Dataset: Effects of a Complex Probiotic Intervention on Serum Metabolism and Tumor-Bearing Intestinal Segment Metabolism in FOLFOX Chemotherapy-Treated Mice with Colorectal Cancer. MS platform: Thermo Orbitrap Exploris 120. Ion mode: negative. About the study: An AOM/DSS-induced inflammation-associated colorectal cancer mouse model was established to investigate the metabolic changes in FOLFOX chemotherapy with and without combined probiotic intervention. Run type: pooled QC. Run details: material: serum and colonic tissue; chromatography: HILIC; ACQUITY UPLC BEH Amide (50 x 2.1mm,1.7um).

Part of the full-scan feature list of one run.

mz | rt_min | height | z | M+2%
381.026 | 0.21 | 4.2e5 | - | -
204.980 | 0.22 | 7.8e5 | - | -
250.144 | 0.23 | 1.5e6 | - | -
353.213 | 0.23 | 1.4e6 | - | -
353.032 | 0.23 | 1.4e6 | - | -
252.072 | 0.23 | 1.1e6 | - | -
307.157 | 0.23 | 1.1e6 | - | -
410.160 | 0.23 | 9.1e5 | - | -
245.048 | 0.23 | 8.7e5 | - | -
393.063 | 0.23 | 8.3e5 | - | -
509.329 | 0.23 | 4.7e5 | - | -
253.075 | 0.24 | 1.9e6 | - | -
188.001 | 0.24 | 1.8e6 | - | -
337.183 | 0.24 | 1.4e6 | - | -
469.282 | 0.24 | 8.8e5 | - | -
302.055 | 0.25 | 1.7e6 | - | -
357.012 | 0.25 | 1.6e6 | - | -
226.060 | 0.25 | 1.3e6 | - | -
179.056 | 0.25 | 1.1e6 | - | -
197.020 | 0.25 | 1.1e6 | - | -
433.010 | 0.25 | 9.3e5 | - | -
449.040 | 0.25 | 8.9e5 | - | -
153.022 | 0.25 | 7.7e5 | - | -
283.109 | 0.25 | 7.1e5 | - | -
483.313 | 0.25 | 5.9e5 | - | -
236.095 | 0.26 | 1.4e6 | - | -
700.524 | 0.26 | 1.1e6 | - | -
261.006 | 0.26 | 9.8e5 | - | -
321.172 | 0.26 | 9.3e5 | - | -
565.282 | 0.28 | 1.4e6 | - | -
99.007 | 0.28 | 1.2e6 | - | -
401.289 | 0.28 | 9.3e5 | - | -
276.028 | 0.29 | 1.5e6 | - | -
75.008 | 0.29 | 1.4e6 | - | -
606.459 | 0.30 | 1.7e6 | - | -
121.029 | 0.30 | 8.9e5 | - | -
242.220 | 0.31 | 1.8e6 | - | -
259.242 | 0.31 | 1.7e6 | - | -
319.263 | 0.31 | 1.7e6 | - | -
1061.794 | 0.33 | 1.5e6 | - | -
1060.791 | 0.33 | 1.3e6 | - | -
379.224 | 0.33 | 9.9e5 | - | -
1086.805 | 0.33 | 9.7e5 | - | -
714.506 | 0.33 | 8.8e5 | - | -
401.208 | 0.33 | 8.5e5 | - | -
203.045 | 0.33 | 5.8e5 | - | -
333.205 | 0.34 | 1.9e6 | - | -
412.209 | 0.34 | 1.7e6 | - | -
423.219 | 0.34 | 1.3e6 | - | -
251.029 | 0.34 | 8.9e5 | - | -
409.234 | 0.34 | 6.8e5 | - | -
317.248 | 0.34 | 6.3e5 | - | -
716.519 | 0.34 | 3.8e5 | - | -
339.208 | 0.35 | 1.8e6 | - | -
388.209 | 0.35 | 1.8e6 | - | -
154.036 | 0.35 | 1.2e6 | - | -
428.182 | 0.35 | 1.0e6 | - | -
404.183 | 0.35 | 8.4e5 | - | -
349.203 | 0.35 | 8.2e5 | - | -
100.933 | 0.35 | 7.4e5 | - | -
459.258 | 0.35 | 6.1e5 | - | -
366.225 | 0.35 | 5.8e5 | - | -
176.035 | 0.35 | 4.2e5 | - | -
669.425 | 0.36 | 1.7e6 | - | -
645.425 | 0.36 | 1.6e6 | - | -
677.451 | 0.36 | 1.5e6 | - | -
507.272 | 0.36 | 1.4e6 | - | -
70.164 | 0.36 | 1.4e6 | - | -
253.050 | 0.36 | 1.2e6 | - | -
647.438 | 0.36 | 6.6e5 | - | -
326.186 | 0.36 | 4.4e5 | - | -
474.260 | 0.38 | 1.5e6 | - | -
171.056 | 0.38 | 1.4e6 | - | -
206.045 | 0.38 | 1.3e6 | - | -
427.178 | 0.38 | 1.2e6 | - | -
181.995 | 0.38 | 9.4e5 | - | -
341.211 | 0.38 | 8.6e5 | - | -
623.442 | 0.38 | 8.0e5 | - | -
121.971 | 0.38 | 7.0e5 | - | -
520.244 | 0.38 | 7.0e5 | - | -
253.199 | 0.38 | 6.9e5 | - | -
442.294 | 0.38 | 6.1e5 | - | -
164.986 | 0.38 | 5.7e5 | - | -
522.304 | 0.38 | 5.6e5 | - | -
269.044 | 0.38 | 4.2e5 | - | -
88.004 | 0.39 | 2.0e6 | - | -
534.271 | 0.39 | 1.9e6 | - | -
116.035 | 0.39 | 1.9e6 | - | -
373.258 | 0.39 | 1.8e6 | - | -
397.258 | 0.39 | 1.7e6 | - | -
442.243 | 0.39 | 1.4e6 | - | -
316.134 | 0.39 | 1.4e6 | 2 | -
510.272 | 0.39 | 1.3e6 | - | -
371.242 | 0.39 | 8.3e5 | - | -
155.020 | 0.39 | 8.0e5 | - | -
86.024 | 0.39 | 7.4e5 | - | -
483.440 | 0.39 | 7.3e5 | - | -
223.169 | 0.39 | 6.6e5 | - | -
252.204 | 0.39 | 5.1e5 | - | -
136.991 | 0.39 | 4.6e5 | - | -
225.007 | 0.40 | 1.9e6 | - | -
399.273 | 0.40 | 1.7e6 | - | -
254.053 | 0.40 | 1.6e6 | - | -
308.118 | 0.40 | 1.5e6 | - | -
404.203 | 0.40 | 1.2e6 | - | -
148.040 | 0.40 | 1.1e6 | - | -
312.001 | 0.40 | 1.1e6 | - | -
100.004 | 0.40 | 8.9e5 | - | -
198.040 | 0.40 | 5.3e5 | - | -
123.975 | 0.40 | 3.1e5 | - | -
307.226 | 0.41 | 1.9e6 | - | -
525.268 | 0.41 | 1.6e6 | - | -
277.180 | 0.41 | 7.4e5 | - | -
776.552 | 0.41 | 6.4e5 | - | -
353.208 | 0.41 | 5.6e5 | - | -
204.029 | 0.41 | 5.5e5 | - | -
309.206 | 0.41 | 5.2e5 | - | -
248.972 | 0.41 | 3.8e5 | - | -
130.087 | 0.41 | 3.7e5 | - | -
487.290 | 0.42 | 1.9e6 | 1 | -
485.274 | 0.42 | 1.8e6 | - | -
221.154 | 0.42 | 1.8e6 | - | -
429.248 | 0.42 | 1.7e6 | - | -
533.273 | 0.42 | 1.6e6 | - | -
329.017 | 0.42 | 1.4e6 | - | -
356.170 | 0.42 | 1.3e6 | - | -
106.041 | 0.42 | 1.1e6 | - | -
461.274 | 0.42 | 1.0e6 | - | -
285.242 | 0.42 | 5.3e5 | - | -
210.982 | 0.42 | 5.1e5 | - | -
377.209 | 0.42 | 3.4e5 | - | -
337.236 | 0.43 | 1.5e6 | 1 | -
193.107 | 0.43 | 1.5e6 | - | -
208.985 | 0.43 | 1.3e6 | - | -
85.029 | 0.43 | 8.6e5 | - | -
262.050 | 0.43 | 7.8e5 | - | -
449.265 | 0.43 | 7.6e5 | - | -
457.279 | 0.43 | 5.9e5 | - | -
83.013 | 0.43 | 4.7e5 | - | -
257.211 | 0.43 | 4.0e5 | - | -
445.188 | 0.43 | 4.0e5 | - | -
227.164 | 0.43 | 3.8e5 | - | -
387.213 | 0.43 | 2.7e5 | - | -
311.221 | 0.44 | 1.5e6 | - | -
243.195 | 0.44 | 1.3e6 | - | -
423.250 | 0.44 | 1.2e6 | - | -
313.098 | 0.44 | 8.7e5 | - | -
187.133 | 0.44 | 8.1e5 | - | -
221.081 | 0.44 | 8.1e5 | - | -
443.173 | 0.44 | 6.9e5 | - | -
112.051 | 0.44 | 4.7e5 | - | -
819.551 | 0.44 | 3.5e5 | - | -
529.281 | 0.44 | 3.4e5 | - | -
121.040 | 0.45 | 1.9e6 | - | -
267.195 | 0.45 | 1.5e6 | 1 | -
302.597 | 0.45 | 1.4e6 | 2 | -
153.019 | 0.45 | 1.4e6 | - | -
641.328 | 0.45 | 1.2e6 | - | -
437.304 | 0.45 | 1.0e6 | - | -
211.133 | 0.45 | 6.1e5 | - | -
269.961 | 0.45 | 5.7e5 | - | -
269.943 | 0.45 | 5.5e5 | - | -
271.959 | 0.45 | 4.9e5 | - | -
178.843 | 0.45 | 4.8e5 | - | -
272.942 | 0.45 | 4.6e5 | - | -
155.107 | 0.45 | 4.3e5 | - | -
237.149 | 0.45 | 2.6e5 | - | -
115.040 | 0.46 | 1.8e6 | - | -
357.154 | 0.46 | 1.6e6 | - | -
129.010 | 0.46 | 1.4e6 | - | -
265.180 | 0.46 | 9.0e5 | - | -
199.133 | 0.46 | 8.2e5 | - | -
173.118 | 0.46 | 6.8e5 | - | -
217.002 | 0.46 | 5.4e5 | - | -
821.565 | 0.46 | 4.2e5 | - | -
134.894 | 0.46 | 3.8e5 | - | -
360.253 | 0.46 | 3.8e5 | - | -
172.957 | 0.46 | 3.5e5 | - | -
843.549 | 0.46 | 3.3e5 | - | -
202.050 | 0.46 | 2.7e5 | - | -
154.947 | 0.46 | 2.7e5 | - | -
117.928 | 0.46 | 2.0e5 | - | -
215.164 | 0.47 | 1.4e6 | - | -
313.237 | 0.47 | 1.4e6 | 1 | -
129.092 | 0.47 | 9.1e5 | - | -
83.025 | 0.47 | 6.7e5 | - | -
122.970 | 0.47 | 2.8e5 | - | -
144.045 | 0.47 | 2.0e5 | - | -
229.180 | 0.47 | 1.8e5 | - | -
200.001 | 0.49 | 3.3e5 | - | -
381.239 | 0.49 | 3.2e5 | - | -
197.117 | 0.49 | 2.9e5 | - | -
273.980 | 0.49 | 2.4e5 | - | -
599.281 | 0.50 | 1.6e6 | 1 | -
625.297 | 0.50 | 1.5e6 | - | -
257.027 | 0.50 | 1.4e6 | - | -
673.281 | 0.50 | 9.6e5 | - | -
840.955 | 0.50 | 6.9e5 | - | -
214.995 | 0.50 | 5.7e5 | - | -
395.045 | 0.50 | 5.4e5 | - | -
597.266 | 0.50 | 5.2e5 | - | -
251.999 | 0.50 | 4.5e5 | - | -
330.996 | 0.50 | 4.4e5 | - | -
198.933 | 0.50 | 3.8e5 | - | -
262.983 | 0.50 | 3.0e5 | - | -
485.973 | 0.50 | 2.5e5 | - | -
244.137 | 0.50 | 2.4e5 | - | -
181.011 | 0.50 | 2.4e5 | - | -
515.194 | 0.50 | 2.2e5 | - | -
664.271 | 0.50 | 2.1e5 | - | -
253.063 | 0.50 | 1.8e5 | - | -
199.022 | 0.51 | 1.6e6 | - | -
344.985 | 0.51 | 1.6e6 | - | -
416.970 | 0.51 | 1.5e6 | - | -
135.029 | 0.51 | 1.4e6 | - | -
177.040 | 0.51 | 1.3e6 | - | -
210.985 | 0.51 | 1.3e6 | - | -
666.287 | 0.51 | 1.1e6 | 1 | -
541.227 | 0.51 | 8.4e5 | - | -
644.936 | 0.51 | 8.3e5 | - | -
273.001 | 0.51 | 7.8e5 | - | -
591.008 | 0.51 | 7.2e5 | - | -
309.986 | 0.51 | 6.5e5 | - | -
334.209 | 0.51 | 5.8e5 | - | -
948.578 | 0.51 | 5.4e5 | - | -
239.016 | 0.51 | 4.8e5 | - | -
194.990 | 0.51 | 4.8e5 | - | -
856.929 | 0.51 | 4.2e5 | - | -
946.562 | 0.51 | 4.2e5 | 1 | -
185.118 | 0.51 | 4.0e5 | - | -
217.970 | 0.51 | 3.9e5 | - | -
254.990 | 0.51 | 3.9e5 | - | -
343.991 | 0.51 | 3.7e5 | - | -
226.959 | 0.51 | 3.6e5 | - | -
271.006 | 0.51 | 3.4e5 | - | -
824.981 | 0.51 | 3.4e5 | - | -
937.524 | 0.51 | 2.9e5 | - | -
385.000 | 0.51 | 2.8e5 | - | -
151.006 | 0.51 | 2.5e5 | - | -
312.253 | 0.51 | 2.5e5 | - | -
286.934 | 0.51 | 2.1e5 | - | -
562.934 | 0.51 | 2.1e5 | - | -
196.985 | 0.51 | 2.0e5 | - | -
296.007 | 0.52 | 1.0e6 | - | -
201.996 | 0.52 | 7.6e5 | - | -
168.102 | 0.52 | 4.7e5 | - | -
501.947 | 0.52 | 4.3e5 | - | -
381.264 | 0.52 | 4.2e5 | - | -
227.128 | 0.52 | 2.4e5 | - | -
413.162 | 0.52 | 2.3e5 | - | -
412.195 | 0.52 | 2.1e5 | - | -
517.921 | 0.52 | 2.0e5 | - | -
159.029 | 0.52 | 1.6e5 | - | -
174.055 | 0.53 | 9.5e5 | - | -
538.082 | 0.53 | 8.4e5 | - | -
207.050 | 0.53 | 8.1e5 | - | -
455.315 | 0.53 | 7.7e5 | 1 | -
531.297 | 0.53 | 6.5e5 | - | -
204.033 | 0.53 | 6.4e5 | - | -
201.025 | 0.53 | 6.2e5 | - | -
175.024 | 0.53 | 5.5e5 | - | -
143.991 | 0.53 | 4.4e5 | - | -
168.999 | 0.53 | 3.4e5 | - | -
904.561 | 0.53 | 3.3e5 | - | -
159.965 | 0.53 | 2.7e5 | - | -
142.020 | 0.53 | 2.1e5 | - | -
114.055 | 0.53 | 1.7e5 | - | -
79.957 | 0.54 | 1.8e6 | - | -
187.133 | 0.54 | 7.6e5 | - | -
142.025 | 0.54 | 3.6e5 | - | -
974.595 | 0.54 | 2.9e5 | - | -
122.971 | 0.54 | 2.4e5 | - | -
179.055 | 0.54 | 1.5e5 | - | -
226.995 | 0.55 | 7.7e5 | - | -
193.022 | 0.55 | 7.6e5 | - | -
496.272 | 0.55 | 6.5e5 | - | -
497.165 | 0.55 | 5.4e5 | - | -
475.199 | 0.55 | 4.9e5 | - | -
255.087 | 0.55 | 4.8e5 | - | -
381.030 | 0.55 | 4.5e5 | - | -
399.183 | 0.55 | 4.4e5 | - | -
249.076 | 0.55 | 4.3e5 | - | -
122.981 | 0.55 | 3.2e5 | - | -
440.227 | 0.55 | 3.1e5 | - | -
415.178 | 0.55 | 2.1e5 | - | -
358.241 | 0.55 | 1.7e5 | - | -
156.066 | 0.55 | 1.7e5 | - | -
416.228 | 0.56 | 1.5e6 | - | -
442.243 | 0.56 | 1.0e6 | - | -
302.062 | 0.56 | 8.6e5 | - | -
315.253 | 0.56 | 8.4e5 | - | -
904.614 | 0.56 | 7.3e5 | - | -
111.947 | 0.56 | 6.1e5 | - | -
962.537 | 0.56 | 4.8e5 | - | -
132.074 | 0.56 | 4.4e5 | - | -
391.211 | 0.56 | 4.3e5 | - | -
209.031 | 0.56 | 3.7e5 | - | -
980.584 | 0.56 | 3.4e5 | - | -
457.331 | 0.56 | 2.2e5 | - | -
379.248 | 0.57 | 1.5e6 | 1 | -
918.592 | 0.57 | 1.3e6 | - | -
998.593 | 0.57 | 1.2e6 | 1 | 19
194.048 | 0.57 | 1.0e6 | - | -
241.071 | 0.57 | 8.2e5 | 2 | -
996.577 | 0.57 | 4.5e5 | 1 | -
982.598 | 0.57 | 3.6e5 | - | -
490.292 | 0.57 | 3.2e5 | - | -
285.206 | 0.57 | 2.7e5 | - | -
255.123 | 0.57 | 2.6e5 | - | -
236.104 | 0.57 | 2.1e5 | - | -
994.563 | 0.57 | 2.1e5 | - | -
221.154 | 0.57 | 1.8e5 | - | -
893.612 | 0.58 | 1.4e6 | 1 | -
871.577 | 0.58 | 1.3e6 | 1 | 18
101.024 | 0.58 | 1.2e6 | - | -
850.594 | 0.58 | 9.5e5 | 1 | -
890.589 | 0.58 | 8.9e5 | 1 | -
145.086 | 0.58 | 8.1e5 | - | -
848.579 | 0.58 | 7.0e5 | 1 | -
896.638 | 0.58 | 6.5e5 | - | -
147.011 | 0.58 | 6.2e5 | - | -
916.577 | 0.58 | 5.8e5 | - | -
304.077 | 0.58 | 5.7e5 | - | -
888.574 | 0.58 | 4.4e5 | - | -
798.540 | 0.58 | 4.4e5 | - | -
936.520 | 0.58 | 3.9e5 | - | -
964.551 | 0.58 | 3.5e5 | - | -
355.248 | 0.58 | 3.1e5 | - | -
151.039 | 0.58 | 2.8e5 | - | -
175.097 | 0.58 | 1.9e5 | - | -
80.279 | 0.60 | 1.4e6 | - | -
826.594 | 0.60 | 1.3e6 | 1 | -
843.547 | 0.60 | 1.2e6 | 1 | -
301.103 | 0.60 | 8.0e5 | - | -
760.525 | 0.60 | 7.5e5 | 1 | -
970.561 | 0.60 | 6.5e5 | 1 | -
954.567 | 0.60 | 6.1e5 | 1 | -
85.837 | 0.60 | 5.7e5 | - | -
96.512 | 0.60 | 4.7e5 | - | -
406.192 | 0.60 | 3.1e5 | - | -
85.948 | 0.60 | 2.7e5 | - | -
183.102 | 0.60 | 2.6e5 | - | -
86.061 | 0.60 | 2.4e5 | - | -
187.097 | 0.60 | 2.0e5 | - | -
809.506 | 0.60 | 1.7e5 | - | -
720.494 | 0.61 | 1.4e6 | 1 | -
778.571 | 0.61 | 1.3e6 | 1 | 20
937.554 | 0.61 | 1.2e6 | - | -
83.170 | 0.61 | 1.1e6 | - | -
736.526 | 0.61 | 1.1e6 | 1 | -
938.543 | 0.61 | 1.0e6 | - | -
939.570 | 0.61 | 1.0e6 | - | -
896.525 | 0.61 | 8.3e5 | 1 | -
838.558 | 0.61 | 8.1e5 | 1 | -
928.551 | 0.61 | 8.1e5 | 1 | -
450.356 | 0.61 | 7.8e5 | - | -
80.391 | 0.61 | 7.6e5 | - | -
93.398 | 0.61 | 7.1e5 | - | -
83.058 | 0.61 | 7.1e5 | - | -
744.495 | 0.61 | 7.0e5 | 1 | -
479.276 | 0.61 | 7.0e5 | 1 | -
180.015 | 0.61 | 6.8e5 | - | -
142.060 | 0.61 | 6.2e5 | - | -
920.525 | 0.61 | 6.0e5 | 1 | -
922.538 | 0.61 | 5.7e5 | 1 | -
952.552 | 0.61 | 5.5e5 | - | -
83.281 | 0.61 | 5.1e5 | - | -
321.090 | 0.61 | 5.0e5 | - | -
708.495 | 0.61 | 4.9e5 | 1 | -
83.394 | 0.61 | 4.8e5 | - | -
508.302 | 0.61 | 4.8e5 | - | -
810.505 | 0.61 | 4.8e5 | 1 | -
854.583 | 0.61 | 4.6e5 | 1 | -
963.569 | 0.61 | 4.5e5 | - | -
393.227 | 0.61 | 4.5e5 | - | -
941.580 | 0.61 | 4.4e5 | - | -
942.576 | 0.61 | 4.2e5 | - | -
734.509 | 0.61 | 4.2e5 | - | -
912.521 | 0.61 | 4.0e5 | - | -
732.495 | 0.61 | 4.0e5 | - | -
972.576 | 0.61 | 3.6e5 | - | -
1098.733 | 0.61 | 3.5e5 | 1 | -
145.050 | 0.61 | 3.5e5 | - | -
132.048 | 0.61 | 3.5e5 | - | -
93.509 | 0.61 | 3.4e5 | - | -
240.036 | 0.61 | 3.1e5 | - | -
718.478 | 0.61 | 3.0e5 | - | -
911.536 | 0.61 | 2.8e5 | - | -
201.149 | 0.61 | 2.7e5 | - | -
979.566 | 0.61 | 2.7e5 | - | -
924.555 | 0.61 | 2.6e5 | - | -
785.505 | 0.61 | 2.5e5 | - | -
523.244 | 0.61 | 2.4e5 | - | -
800.578 | 0.61 | 2.3e5 | - | -
83.505 | 0.61 | 2.2e5 | - | -
477.260 | 0.61 | 2.1e5 | - | -
341.083 | 0.61 | 2.1e5 | - | -
641.088 | 0.61 | 1.6e5 | - | -
496.244 | 0.61 | 1.6e5 | - | -
726.541 | 0.62 | 1.7e6 | 1 | 25
